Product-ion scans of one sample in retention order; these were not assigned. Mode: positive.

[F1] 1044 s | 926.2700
mass=149.0452;height=21  mass=223.0640;height=18  mass=225.0444;height=14  mass=266.9999;height=26  mass=281.0531;height=37  mass=282.0522;height=14  mass=283.0496;height=14  mass=285.0099;height=39  mass=286.0107;height=13  mass=299.0623;height=22  mass=341.0177;height=52  mass=342.0181;height=25  mass=343.0161;height=25  mass=355.0708;height=100  mass=356.0716;height=45  mass=357.0692;height=47  mass=359.0293;height=27  mass=361.0266;height=19

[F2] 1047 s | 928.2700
mass=355.0904;height=12  mass=356.0311;height=7  mass=357.0485;height=14  mass=358.1389;height=5  mass=371.0767;height=5  mass=372.0864;height=4  mass=373.0633;height=8  mass=429.1015;height=11  mass=430.0859;height=16  mass=431.0209;height=32  mass=432.0556;height=10  mass=433.1088;height=12  mass=446.1349;height=4  mass=447.0996;height=8  mass=449.0889;height=4  mass=891.3150;height=5  mass=892.4731;height=28  mass=893.1937;height=100

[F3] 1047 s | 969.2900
mass=398.1998;height=38  mass=524.1198;height=80  mass=599.1944;height=41  mass=601.2690;height=36  mass=633.2042;height=48  mass=667.3643;height=49  mass=713.0894;height=40  mass=797.0295;height=40  mass=827.8299;height=65  mass=867.5612;height=33  mass=883.5918;height=34  mass=884.7139;height=50  mass=894.4941;height=55  mass=907.0231;height=100  mass=909.0432;height=77  mass=925.3510;height=45  mass=933.7487;height=97  mass=950.6624;height=44

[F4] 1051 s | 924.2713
mass=149.0452;height=13  mass=207.0322;height=4  mass=221.0851;height=5  mass=223.0639;height=11  mass=225.0434;height=6  mass=266.9996;height=17  mass=281.0517;height=29  mass=285.0100;height=23  mass=299.0622;height=15  mass=324.9785;height=3  mass=341.0184;height=47  mass=355.0707;height=100  mass=359.0293;height=23  mass=371.1034;height=3  mass=415.0374;height=4  mass=429.0885;height=10  mass=667.9325;height=3

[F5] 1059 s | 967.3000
mass=549.0825;height=26  mass=582.4627;height=20  mass=653.1581;height=38  mass=673.6525;height=30  mass=693.1483;height=44  mass=717.5325;height=32  mass=778.9935;height=22  mass=805.0561;height=23  mass=846.1951;height=26  mass=865.5593;height=43  mass=881.9370;height=38  mass=882.9340;height=100  mass=891.1699;height=28  mass=923.2643;height=80  mass=933.0681;height=33  mass=937.2843;height=43  mass=949.5876;height=52  mass=950.5120;height=22

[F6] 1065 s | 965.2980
mass=633.3770;height=15  mass=742.9276;height=23  mass=847.3809;height=12  mass=849.2265;height=16  mass=877.1229;height=12  mass=879.6146;height=40  mass=880.3745;height=21  mass=881.1233;height=14  mass=905.1421;height=30  mass=906.0135;height=27  mass=907.1591;height=34  mass=921.1735;height=32  mass=929.2554;height=18  mass=935.7679;height=16  mass=946.9009;height=83  mass=947.7104;height=100  mass=948.7164;height=33  mass=959.1766;height=15

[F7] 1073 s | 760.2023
mass=149.0452;height=4  mass=207.0329;height=6  mass=223.0643;height=45  mass=225.0435;height=13  mass=266.9996;height=14  mass=281.0520;height=48  mass=285.0106;height=23  mass=297.0835;height=4  mass=299.0624;height=28  mass=341.0186;height=17  mass=355.0707;height=100  mass=359.0294;height=10  mass=371.1020;height=5  mass=429.0898;height=12

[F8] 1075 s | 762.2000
mass=223.0643;height=62  mass=224.0646;height=15  mass=225.0464;height=25  mass=266.9999;height=17  mass=281.0519;height=61  mass=282.0523;height=22  mass=283.0494;height=29  mass=285.0106;height=31  mass=286.0104;height=11  mass=287.0081;height=14  mass=299.0620;height=30  mass=300.0634;height=11  mass=301.0598;height=16  mass=341.0174;height=15  mass=343.0167;height=11  mass=355.0707;height=100  mass=356.0715;height=48  mass=357.0686;height=84

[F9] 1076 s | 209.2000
mass=135.1507;height=3  mass=139.1486;height=22  mass=149.0218;height=81  mass=151.1729;height=7  mass=152.1946;height=3  mass=167.1775;height=40  mass=181.2124;height=5  mass=182.2016;height=37  mass=191.0552;height=100

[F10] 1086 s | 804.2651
mass=280.9792;height=12  mass=355.0551;height=12  mass=371.0044;height=12  mass=429.1044;height=29  mass=445.0952;height=12  mass=503.0251;height=63  mass=519.1170;height=9  mass=738.9492;height=4  mass=741.0585;height=100  mass=743.8690;height=4  mass=769.3316;height=4  mass=786.1153;height=4  mass=787.4971;height=5

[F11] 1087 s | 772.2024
mass=149.0452;height=5  mass=207.0328;height=8  mass=223.0643;height=50  mass=225.0435;height=18  mass=266.9998;height=16  mass=281.0520;height=53  mass=283.0309;height=4  mass=285.0106;height=27  mass=293.0517;height=4  mass=297.0832;height=5  mass=299.0624;height=33  mass=341.0187;height=17  mass=355.0708;height=100  mass=359.0292;height=10  mass=367.0712;height=3  mass=371.1021;height=4  mass=400.9854;height=5  mass=441.0895;height=5

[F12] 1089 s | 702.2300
mass=149.0445;height=12  mass=223.0641;height=23  mass=266.9989;height=15  mass=281.0514;height=38  mass=282.0533;height=16  mass=283.0484;height=27  mass=285.0103;height=29  mass=287.0066;height=13  mass=299.0613;height=21  mass=301.0582;height=11  mass=341.0176;height=22  mass=342.0170;height=15  mass=343.0162;height=30  mass=355.0704;height=87  mass=356.0704;height=57  mass=357.0681;height=100  mass=359.0272;height=19  mass=361.0271;height=19

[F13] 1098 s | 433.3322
mass=85.0846;height=44  mass=99.0844;height=19  mass=127.0418;height=64  mass=141.1131;height=71  mass=149.0176;height=23  mass=275.0563;height=100  mass=289.0523;height=97  mass=293.1094;height=26  mass=307.1960;height=23  mass=320.9249;height=9  mass=322.7867;height=10  mass=345.1646;height=4  mass=373.1250;height=7  mass=375.0838;height=6  mass=397.1590;height=5  mass=415.2220;height=18  mass=416.2411;height=16

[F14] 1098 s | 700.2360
mass=117.9490;height=4  mass=134.8658;height=5  mass=223.0639;height=6  mass=225.7627;height=4  mass=237.0799;height=100  mass=281.0512;height=14  mass=285.0105;height=13  mass=299.0577;height=6  mass=311.2964;height=4  mass=311.8355;height=4  mass=341.0163;height=17  mass=355.0708;height=51  mass=412.1446;height=4  mass=480.8335;height=5  mass=623.6887;height=4  mass=642.8264;height=4  mass=655.8610;height=5  mass=668.5073;height=4

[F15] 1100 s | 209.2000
mass=100.0962;height=9  mass=121.0309;height=3  mass=139.1079;height=29  mass=149.0021;height=80  mass=151.0817;height=4  mass=152.1772;height=4  mass=153.1655;height=6  mass=163.1556;height=6  mass=166.9104;height=42  mass=181.1288;height=4  mass=182.2293;height=47  mass=191.0402;height=100

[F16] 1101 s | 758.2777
mass=147.0655;height=4  mass=149.0452;height=14  mass=207.0322;height=4  mass=221.0848;height=11  mass=223.0643;height=16  mass=225.0432;height=12  mass=239.0952;height=3  mass=266.9995;height=14  mass=281.0518;height=29  mass=285.0104;height=23  mass=299.0624;height=15  mass=341.0185;height=65  mass=355.0706;height=100  mass=359.0294;height=38  mass=371.1029;height=6  mass=415.0370;height=3  mass=429.0898;height=20

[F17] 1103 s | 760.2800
mass=149.0450;height=24  mass=221.0847;height=17  mass=223.0650;height=23  mass=266.9995;height=21  mass=281.0521;height=34  mass=283.0479;height=21  mass=285.0110;height=28  mass=299.0615;height=24  mass=341.0184;height=62  mass=342.0188;height=37  mass=343.0168;height=57  mass=355.0705;height=100  mass=356.0716;height=56  mass=357.0685;height=97  mass=359.0292;height=46  mass=360.0312;height=21  mass=361.0273;height=36  mass=431.0887;height=25

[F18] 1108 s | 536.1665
mass=147.0663;height=15  mass=149.0454;height=43  mass=167.0560;height=4  mass=221.0852;height=14  mass=223.0645;height=10  mass=239.0959;height=3  mass=281.0522;height=100  mass=299.0627;height=59  mass=326.9671;height=13  mass=341.0191;height=16  mass=344.9776;height=14  mass=355.0714;height=3  mass=359.0300;height=10  mass=415.0384;height=48

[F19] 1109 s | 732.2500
mass=163.0609;height=4  mass=237.0800;height=100  mass=238.0806;height=30  mass=239.0765;height=33  mass=311.0988;height=5

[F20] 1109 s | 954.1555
mass=147.0659;height=24  mass=149.0451;height=73  mass=221.0846;height=32  mass=225.0443;height=13  mass=281.0515;height=22  mass=299.0627;height=13  mass=326.9670;height=14  mass=341.0185;height=18  mass=344.9771;height=16  mass=400.9855;height=37  mass=460.9519;height=39  mass=534.9710;height=44  mass=594.9380;height=53  mass=608.9896;height=11  mass=654.9038;height=57  mass=668.9567;height=29  mass=728.9237;height=100  mass=742.9771;height=33

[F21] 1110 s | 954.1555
mass=817.0026;height=9  mass=831.0099;height=24  mass=847.0082;height=11  mass=905.0403;height=100  mass=919.0412;height=71  mass=920.1856;height=4  mass=921.0974;height=19  mass=936.9277;height=26

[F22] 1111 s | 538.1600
mass=147.0660;height=27  mass=149.0451;height=74  mass=151.0418;height=19  mass=221.0848;height=17  mass=223.0666;height=13  mass=281.0518;height=93  mass=282.0522;height=43  mass=283.0490;height=100  mass=299.0621;height=53  mass=300.0627;height=26  mass=301.0597;height=60  mass=328.9639;height=18  mass=343.0163;height=18  mass=346.9750;height=20  mass=361.0266;height=12  mass=415.0371;height=12  mass=416.0383;height=15  mass=417.0352;height=84

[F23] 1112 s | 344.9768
mass=123.0964;height=17  mass=170.9885;height=18  mass=199.1934;height=20  mass=243.2796;height=22  mass=257.1749;height=19  mass=260.1357;height=23  mass=268.7477;height=20  mass=271.0816;height=15  mass=277.2972;height=24  mass=283.2915;height=24  mass=285.0928;height=44  mass=287.2724;height=22  mass=302.2531;height=22  mass=304.0036;height=47  mass=309.3288;height=14  mass=317.2013;height=22  mass=327.2877;height=100  mass=328.2253;height=91

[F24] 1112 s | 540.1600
mass=147.0660;height=17  mass=149.0452;height=54  mass=151.0419;height=36  mass=223.0800;height=13  mass=281.0519;height=30  mass=282.0519;height=27  mass=283.0492;height=100  mass=284.0496;height=36  mass=285.0462;height=46  mass=299.0616;height=16  mass=300.0625;height=16  mass=301.0598;height=66  mass=302.0596;height=21  mass=303.0569;height=26  mass=346.9749;height=15  mass=417.0361;height=27  mass=418.0374;height=20  mass=419.0339;height=70

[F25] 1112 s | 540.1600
mass=283.0532;height=9  mass=284.0392;height=4  mass=285.0706;height=5  mass=506.3390;height=4  mass=507.1368;height=39  mass=522.2737;height=10  mass=523.1595;height=100  mass=523.8653;height=3

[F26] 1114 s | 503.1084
mass=147.0660;height=36  mass=149.0452;height=98  mass=167.0559;height=10  mass=221.0848;height=30  mass=239.0956;height=7  mass=281.0518;height=100  mass=299.0623;height=59  mass=326.9664;height=33  mass=341.0186;height=27  mass=344.9771;height=40  mass=359.0294;height=16  mass=415.0376;height=55

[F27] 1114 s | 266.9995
mass=95.1262;height=6  mass=97.1030;height=7  mass=115.0103;height=6  mass=143.0853;height=11  mass=145.1269;height=8  mass=153.1992;height=10  mass=163.1190;height=8  mass=173.1982;height=6  mass=176.1470;height=13  mass=177.1209;height=6  mass=207.2325;height=13  mass=209.1783;height=50  mass=221.2253;height=8  mass=225.0748;height=32  mass=239.2871;height=14  mass=241.0359;height=11  mass=248.1502;height=6  mass=249.1315;height=100

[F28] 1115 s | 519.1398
mass=147.0658;height=21  mass=149.0451;height=58  mass=167.0563;height=3  mass=221.0847;height=13  mass=223.0644;height=5  mass=225.0437;height=5  mass=239.0950;height=3  mass=281.0518;height=100  mass=299.0622;height=61  mass=326.9673;height=20  mass=341.0176;height=15  mass=344.9770;height=22  mass=359.0287;height=7  mass=415.0390;height=20

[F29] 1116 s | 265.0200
mass=155.1398;height=13  mass=163.1328;height=10  mass=164.0166;height=5  mass=166.9592;height=10  mass=172.2209;height=10  mass=177.1091;height=6  mass=179.0984;height=8  mass=205.1609;height=26  mass=206.1622;height=20  mass=207.1368;height=8  mass=209.0843;height=5  mass=219.0577;height=6  mass=229.1411;height=14  mass=234.7815;height=6  mass=236.8325;height=8  mass=247.1826;height=100  mass=250.0677;height=9  mass=255.0462;height=16

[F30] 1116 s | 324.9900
mass=309.9632;height=1  mass=324.9875;height=100

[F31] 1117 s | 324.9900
mass=125.1022;height=5  mass=141.1663;height=4  mass=150.0991;height=5  mass=165.0678;height=8  mass=199.9532;height=8  mass=201.1868;height=6  mass=207.0991;height=5  mass=211.1308;height=5  mass=237.1864;height=14  mass=241.1611;height=5  mass=250.1548;height=7  mass=251.1664;height=5  mass=265.0771;height=23  mass=267.1323;height=20  mass=279.2476;height=9  mass=282.2079;height=8  mass=283.1229;height=7  mass=307.0484;height=100

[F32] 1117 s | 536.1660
mass=147.0661;height=16  mass=149.0453;height=44  mass=167.0558;height=5  mass=221.0850;height=13  mass=223.0644;height=10  mass=225.0435;height=3  mass=239.0954;height=3  mass=281.0520;height=100  mass=299.0624;height=59  mass=326.9668;height=12  mass=341.0187;height=16  mass=344.9773;height=14  mass=359.0298;height=9  mass=415.0379;height=49

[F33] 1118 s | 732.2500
mass=163.0612;height=3  mass=237.0800;height=100  mass=238.0807;height=27  mass=239.0764;height=30  mass=311.0991;height=4  mass=313.0954;height=3

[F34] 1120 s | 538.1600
mass=147.0659;height=26  mass=149.0451;height=74  mass=151.0418;height=19  mass=221.0845;height=15  mass=223.0662;height=13  mass=281.0518;height=92  mass=282.0520;height=40  mass=283.0490;height=100  mass=299.0620;height=52  mass=300.0626;height=22  mass=301.0597;height=57  mass=328.9643;height=20  mass=343.0165;height=20  mass=346.9745;height=23  mass=361.0268;height=13  mass=415.0368;height=11  mass=416.0363;height=13  mass=417.0352;height=86

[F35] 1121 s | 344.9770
mass=138.0327;height=12  mass=166.9794;height=7  mass=212.1707;height=8  mass=213.2177;height=30  mass=258.9568;height=13  mass=261.1888;height=15  mass=263.0854;height=100  mass=267.1606;height=13  mass=271.0254;height=21  mass=281.1072;height=41  mass=283.3393;height=12  mass=285.2256;height=20  mass=287.2615;height=15  mass=300.2854;height=9  mass=301.0480;height=15  mass=309.1134;height=37  mass=327.2876;height=98  mass=328.2787;height=39

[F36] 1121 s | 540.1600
mass=147.0658;height=14  mass=149.0452;height=44  mass=150.0445;height=14  mass=151.0419;height=38  mass=223.0808;height=14  mass=281.0520;height=30  mass=282.0524;height=29  mass=283.0491;height=100  mass=284.0494;height=34  mass=285.0461;height=37  mass=299.0609;height=15  mass=300.0632;height=15  mass=301.0599;height=54  mass=302.0597;height=19  mass=303.0573;height=21  mass=417.0342;height=25  mass=418.0363;height=17  mass=419.0334;height=58

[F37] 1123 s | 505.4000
mass=147.0659;height=33  mass=149.0450;height=87  mass=150.0441;height=12  mass=151.0419;height=23  mass=221.0850;height=14  mass=281.0515;height=47  mass=282.0529;height=26  mass=283.0485;height=53  mass=299.0628;height=23  mass=300.0638;height=12  mass=301.0593;height=33  mass=326.9631;height=10  mass=328.9641;height=21  mass=343.0159;height=21  mass=346.9748;height=25  mass=361.0287;height=11  mass=415.0363;height=11  mass=417.0349;height=100

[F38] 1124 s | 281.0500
mass=149.0522;height=2  mass=150.1326;height=6  mass=150.9905;height=5  mass=152.9886;height=2  mass=193.1971;height=5  mass=205.1452;height=8  mass=206.0527;height=15  mass=207.1185;height=13  mass=209.2154;height=5  mass=221.1441;height=4  mass=223.0644;height=4  mass=224.9240;height=3  mass=245.3029;height=18  mass=251.0458;height=3  mass=263.2516;height=38  mass=264.2506;height=3  mass=265.1205;height=2  mass=281.0496;height=100

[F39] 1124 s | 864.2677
mass=149.0449;height=11  mass=163.0603;height=4  mass=167.1009;height=4  mass=221.0842;height=7  mass=223.0650;height=11  mass=225.0437;height=5  mass=237.0800;height=64  mass=266.9993;height=17  mass=281.0522;height=33  mass=285.0102;height=32  mass=299.0623;height=22  mass=326.9671;height=6  mass=341.0189;height=44  mass=355.0708;height=100  mass=359.0291;height=26  mass=371.1012;height=5  mass=415.0376;height=5  mass=429.0906;height=8

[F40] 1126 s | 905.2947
mass=290.8842;height=9  mass=460.9438;height=11  mass=586.2548;height=9  mass=630.9435;height=9  mass=669.2084;height=11  mass=683.0197;height=29  mass=735.0383;height=10  mass=742.9329;height=16  mass=816.8707;height=24  mass=819.7271;height=33  mass=820.4617;height=17  mass=836.0229;height=9  mass=845.3134;height=30  mass=861.4642;height=12  mass=868.8812;height=13  mass=886.3965;height=12  mass=887.7005;height=100  mass=888.6492;height=11

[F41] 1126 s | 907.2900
mass=342.0931;height=21  mass=429.0049;height=20  mass=569.5970;height=36  mass=610.8713;height=44  mass=616.7818;height=26  mass=637.5131;height=17  mass=668.3015;height=20  mass=744.8554;height=26  mass=796.4482;height=31  mass=819.0803;height=69  mass=820.0966;height=17  mass=822.3220;height=100  mass=831.0242;height=16  mass=844.4251;height=21  mass=849.2549;height=49  mass=850.1933;height=33  mass=886.9650;height=31  mass=889.9066;height=21

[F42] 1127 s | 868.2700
mass=100.1372;height=30  mass=182.8806;height=33  mass=237.0797;height=77  mass=285.0121;height=42  mass=286.0141;height=34  mass=355.0741;height=59  mass=357.0696;height=100  mass=363.2419;height=30  mass=839.0486;height=30

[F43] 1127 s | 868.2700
mass=355.1199;height=16  mass=356.1343;height=11  mass=357.1046;height=31  mass=358.1953;height=8  mass=359.1703;height=5  mass=373.2291;height=5  mass=431.1744;height=8  mass=446.0534;height=5  mass=447.2004;height=9  mass=505.2094;height=9  mass=506.2450;height=5  mass=507.2328;height=7  mass=579.1970;height=8  mass=581.2364;height=6  mass=817.3031;height=6  mass=818.4749;height=28  mass=819.2606;height=100  mass=833.1602;height=23

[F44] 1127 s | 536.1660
mass=147.0658;height=18  mass=149.0451;height=48  mass=167.0557;height=5  mass=221.0848;height=14  mass=223.0642;height=10  mass=239.0951;height=3  mass=281.0517;height=100  mass=299.0621;height=59  mass=326.9662;height=15  mass=341.0185;height=15  mass=344.9770;height=18  mass=359.0294;height=9  mass=415.0374;height=38

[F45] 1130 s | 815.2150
mass=93.0566;height=23  mass=125.1014;height=21  mass=127.8766;height=22  mass=251.0257;height=25  mass=341.1905;height=18  mass=341.2079;height=18  mass=377.8130;height=20  mass=385.8476;height=20  mass=520.4780;height=26  mass=524.0731;height=20  mass=582.3715;height=25  mass=711.3729;height=23  mass=796.5792;height=100  mass=797.5818;height=41

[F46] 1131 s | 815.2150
mass=283.1934;height=13  mass=369.0906;height=16  mass=561.3091;height=13  mass=599.4254;height=12  mass=627.1024;height=12  mass=683.1884;height=14  mass=685.3635;height=13  mass=715.4362;height=17  mass=730.0850;height=22  mass=730.9244;height=18  mass=733.3502;height=14  mass=755.1738;height=44  mass=757.2537;height=22  mass=771.1013;height=23  mass=779.2033;height=24  mass=796.6216;height=71  mass=797.6191;height=100  mass=798.6516;height=12

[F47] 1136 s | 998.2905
mass=147.0658;height=5  mass=149.0451;height=17  mass=207.0331;height=5  mass=221.0849;height=8  mass=223.0643;height=12  mass=225.0434;height=10  mass=266.9998;height=23  mass=281.0520;height=36  mass=285.0104;height=36  mass=299.0623;height=25  mass=324.9881;height=4  mass=326.9677;height=3  mass=341.0186;height=53  mass=355.0707;height=100  mass=359.0293;height=35  mass=371.1011;height=4  mass=415.0370;height=6  mass=429.0899;height=11

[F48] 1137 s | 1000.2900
mass=149.0454;height=26  mass=223.0644;height=14  mass=225.0447;height=16  mass=267.0002;height=22  mass=281.0521;height=39  mass=285.0105;height=42  mass=286.0101;height=13  mass=287.0092;height=15  mass=299.0624;height=26  mass=341.0190;height=50  mass=342.0194;height=21  mass=343.0172;height=22  mass=355.0706;height=100  mass=356.0717;height=36  mass=357.0688;height=43  mass=359.0305;height=35  mass=360.0289;height=13  mass=361.0267;height=18

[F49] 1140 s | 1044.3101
mass=524.2666;height=4  mass=676.1057;height=3  mass=678.1060;height=7  mass=729.5424;height=4  mass=771.1121;height=4  mass=773.3002;height=5  mass=786.6123;height=6  mass=822.1193;height=3  mass=866.0145;height=3  mass=901.3908;height=6  mass=905.0972;height=3  mass=993.1725;height=100  mass=1006.5662;height=6  mass=1008.2219;height=8  mass=1009.1372;height=15  mass=1011.0556;height=18  mass=1026.6338;height=6  mass=1028.0419;height=4

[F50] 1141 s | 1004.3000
mass=357.0471;height=14  mass=431.0377;height=14  mass=432.1844;height=12  mass=433.0195;height=14  mass=505.0975;height=12  mass=507.0724;height=12  mass=969.0331;height=100

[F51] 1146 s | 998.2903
mass=147.0655;height=6  mass=149.0454;height=15  mass=207.0325;height=4  mass=221.0844;height=6  mass=223.0641;height=15  mass=225.0439;height=13  mass=266.9991;height=24  mass=281.0515;height=35  mass=285.0103;height=33  mass=299.0620;height=22  mass=324.9839;height=4  mass=341.0184;height=53  mass=355.0703;height=100  mass=359.0288;height=29  mass=415.0360;height=7  mass=429.0909;height=12

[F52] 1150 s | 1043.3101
mass=412.3787;height=27  mass=674.5606;height=27  mass=758.7563;height=33  mass=765.1374;height=34  mass=776.5767;height=37  mass=777.5331;height=65  mass=842.5182;height=37  mass=856.9750;height=30  mass=868.7053;height=41  mass=877.9815;height=40  mass=943.7274;height=33  mass=958.2449;height=48  mass=982.0328;height=59  mass=982.8403;height=97  mass=983.5253;height=63  mass=1024.8865;height=100  mass=1025.9717;height=36  mass=1027.0254;height=88

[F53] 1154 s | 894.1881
mass=147.0658;height=20  mass=149.0450;height=64  mass=167.0557;height=9  mass=221.0845;height=38  mass=225.0435;height=9  mass=239.0965;height=9  mass=281.0517;height=15  mass=299.0617;height=8  mass=341.0167;height=8  mass=344.9763;height=6  mass=355.0726;height=6  mass=400.9866;height=14  mass=460.9524;height=30  mass=475.0064;height=6  mass=534.9706;height=47  mass=594.9374;height=67  mass=608.9889;height=9  mass=668.9554;height=100

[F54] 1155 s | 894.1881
mass=757.1124;height=6  mass=845.1296;height=32  mass=858.0504;height=5  mass=859.1731;height=100  mass=861.0419;height=19  mass=877.1139;height=64

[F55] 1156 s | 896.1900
mass=147.0663;height=27  mass=149.0452;height=89  mass=221.0849;height=39  mass=223.0824;height=12  mass=225.0447;height=14  mass=281.0516;height=14  mass=299.0620;height=12  mass=400.9875;height=16  mass=462.9505;height=26  mass=534.9681;height=16  mass=535.9755;height=14  mass=536.9704;height=44  mass=594.9444;height=20  mass=595.9357;height=18  mass=596.9387;height=68  mass=668.9545;height=16  mass=669.9590;height=25  mass=670.9561;height=100

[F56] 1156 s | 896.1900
mass=759.0724;height=6  mass=847.1329;height=31  mass=861.1223;height=100  mass=862.2487;height=4  mass=863.1378;height=15  mass=879.0836;height=64

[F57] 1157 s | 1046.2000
mass=907.1698;height=14  mass=961.1137;height=5  mass=981.0300;height=3  mass=994.5740;height=27  mass=995.2556;height=100  mass=1009.9312;height=7  mass=1011.0785;height=54  mass=1011.9991;height=3  mass=1029.1639;height=7

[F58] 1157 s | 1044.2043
mass=892.0925;height=3  mass=906.1606;height=9  mass=960.3908;height=6  mass=985.1920;height=3  mass=993.4557;height=15  mass=994.1097;height=100  mass=1009.1697;height=13  mass=1010.1094;height=57  mass=1027.7953;height=3

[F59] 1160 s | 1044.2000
mass=905.0533;height=10  mass=959.2364;height=5  mass=979.1843;height=3  mass=992.4673;height=10  mass=993.1089;height=100  mass=1008.2703;height=15  mass=1009.0813;height=50  mass=1026.0111;height=4  mass=1027.0861;height=4

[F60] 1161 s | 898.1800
mass=761.1476;height=4  mass=775.1241;height=5  mass=790.3956;height=3  mass=791.2120;height=7  mass=848.3004;height=5  mass=849.2107;height=30  mass=863.1400;height=95  mass=865.1919;height=13  mass=879.4588;height=4  mass=881.0813;height=100  mass=881.8000;height=10

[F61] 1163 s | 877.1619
mass=534.7816;height=8  mass=549.1547;height=9  mass=756.9800;height=30  mass=771.1261;height=100  mass=786.3802;height=12  mass=787.1360;height=82  mass=789.0743;height=14  mass=792.0197;height=14  mass=816.5842;height=10  mass=817.6437;height=11  mass=818.8655;height=7  mass=819.6015;height=10  mass=841.2646;height=23  mass=845.2110;height=44  mass=858.6382;height=13  mass=859.4158;height=75  mass=860.3437;height=18  mass=861.2869;height=14

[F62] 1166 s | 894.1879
mass=771.1531;height=12  mass=787.0768;height=40  mass=845.1505;height=10  mass=859.1255;height=13  mass=861.2454;height=3  mass=875.9329;height=7  mass=877.0791;height=100  mass=877.9239;height=4

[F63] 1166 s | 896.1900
mass=773.1496;height=11  mass=788.2861;height=5  mass=789.1417;height=25  mass=847.2040;height=9  mass=861.2965;height=11  mass=863.1155;height=4  mass=877.5998;height=5  mass=879.0118;height=100  mass=879.8629;height=4

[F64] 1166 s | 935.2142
mass=307.0552;height=19  mass=455.1534;height=21  mass=529.1313;height=34  mass=530.1784;height=24  mass=604.3259;height=53  mass=750.6075;height=23  mass=849.7845;height=40  mass=850.4874;height=17  mass=851.3847;height=16  mass=874.6160;height=17  mass=875.3470;height=22  mass=877.2133;height=26  mass=878.1089;height=18  mass=885.0565;height=24  mass=891.0328;height=23  mass=898.9240;height=29  mass=899.6104;height=29  mass=900.3170;height=100

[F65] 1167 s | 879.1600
mass=592.0688;height=14  mass=685.2151;height=10  mass=690.9348;height=12  mass=771.0624;height=11  mass=772.5956;height=16  mass=773.2244;height=100  mass=779.2072;height=9  mass=788.3657;height=38  mass=789.2172;height=64  mass=791.2660;height=11  mass=793.7072;height=10  mass=794.3508;height=11  mass=818.7751;height=20  mass=821.0011;height=17  mass=847.1541;height=32  mass=861.0563;height=56  mass=861.7498;height=24  mass=862.3652;height=13

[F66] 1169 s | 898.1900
mass=774.2545;height=4  mass=775.2154;height=10  mass=789.3304;height=7  mass=790.3569;height=12  mass=791.1528;height=23  mass=849.2675;height=6  mass=862.5049;height=4  mass=863.3512;height=4  mass=879.9875;height=13  mass=881.1836;height=100

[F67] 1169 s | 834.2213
mass=149.0451;height=6  mass=207.0325;height=5  mass=223.0642;height=26  mass=225.0435;height=10  mass=266.9996;height=15  mass=281.0518;height=38  mass=285.0102;height=25  mass=299.0620;height=24  mass=341.0184;height=24  mass=355.0704;height=100  mass=359.0291;height=14  mass=371.1017;height=4  mass=429.0897;height=8

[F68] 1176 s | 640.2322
mass=237.0385;height=100  mass=311.0694;height=16  mass=355.0529;height=4  mass=371.0723;height=15  mass=385.1871;height=6  mass=459.1377;height=4

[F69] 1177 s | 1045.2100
mass=745.4018;height=8  mass=771.2524;height=9  mass=825.7790;height=7  mass=906.1288;height=11  mass=922.2421;height=11  mass=938.3221;height=22  mass=960.1038;height=36  mass=985.4253;height=13  mass=987.1339;height=11  mass=993.3905;height=12  mass=994.2223;height=32  mass=1001.0720;height=11  mass=1003.1085;height=9  mass=1008.6843;height=27  mass=1010.1772;height=100  mass=1019.2403;height=8  mass=1026.8877;height=36  mass=1027.8596;height=34

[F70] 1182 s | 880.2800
mass=280.9993;height=6  mass=355.0247;height=42  mass=356.0121;height=17  mass=357.0006;height=26  mass=371.0342;height=9  mass=373.1070;height=7  mass=429.0763;height=6  mass=430.1201;height=7  mass=431.1136;height=6  mass=447.1312;height=6  mass=503.1226;height=5  mass=504.3044;height=6  mass=505.0507;height=12  mass=576.9774;height=7  mass=579.1358;height=10  mass=816.0934;height=24  mass=817.1158;height=100  mass=862.5836;height=5

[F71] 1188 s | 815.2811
mass=94.8801;height=7  mass=101.0507;height=6  mass=129.0710;height=6  mass=173.0535;height=8  mass=194.9500;height=8  mass=225.2493;height=8  mass=243.7849;height=6  mass=331.8319;height=7  mass=351.9134;height=6  mass=353.1040;height=8  mass=424.9327;height=7  mass=441.5065;height=7  mass=467.2668;height=7  mass=708.3715;height=7  mass=712.8384;height=6  mass=726.6913;height=7  mass=796.5766;height=100  mass=797.5798;height=39

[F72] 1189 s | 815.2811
mass=479.2420;height=7  mass=557.7302;height=7  mass=683.5468;height=7  mass=685.2402;height=7  mass=699.2093;height=12  mass=727.5236;height=11  mass=730.2117;height=10  mass=731.0393;height=9  mass=755.4784;height=27  mass=756.4333;height=9  mass=757.3463;height=28  mass=768.9845;height=7  mass=771.0093;height=8  mass=773.3822;height=8  mass=779.2667;height=12  mass=796.6910;height=55  mass=797.6085;height=100  mass=798.9642;height=11

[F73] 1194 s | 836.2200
mass=699.1053;height=4  mass=713.3311;height=3  mass=729.1777;height=13  mass=745.2143;height=3  mass=787.1732;height=10  mass=801.0896;height=5  mass=803.1762;height=11  mass=817.8283;height=8  mass=819.1290;height=100  mass=819.8940;height=3

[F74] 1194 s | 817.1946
mass=221.0681;height=5  mass=548.9871;height=3  mass=623.1046;height=24  mass=696.9963;height=29  mass=710.3709;height=8  mass=711.1093;height=100  mass=727.1202;height=76  mass=729.1220;height=4  mass=785.1390;height=43  mass=798.6023;height=7  mass=799.2975;height=35  mass=801.1297;height=8

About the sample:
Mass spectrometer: LTQ Velos ETD
Study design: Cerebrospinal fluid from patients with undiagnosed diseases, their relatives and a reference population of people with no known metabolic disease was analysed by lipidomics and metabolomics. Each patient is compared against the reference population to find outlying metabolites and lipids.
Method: LC-MS/MS lipidomics, positive mode
Run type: blank
Title: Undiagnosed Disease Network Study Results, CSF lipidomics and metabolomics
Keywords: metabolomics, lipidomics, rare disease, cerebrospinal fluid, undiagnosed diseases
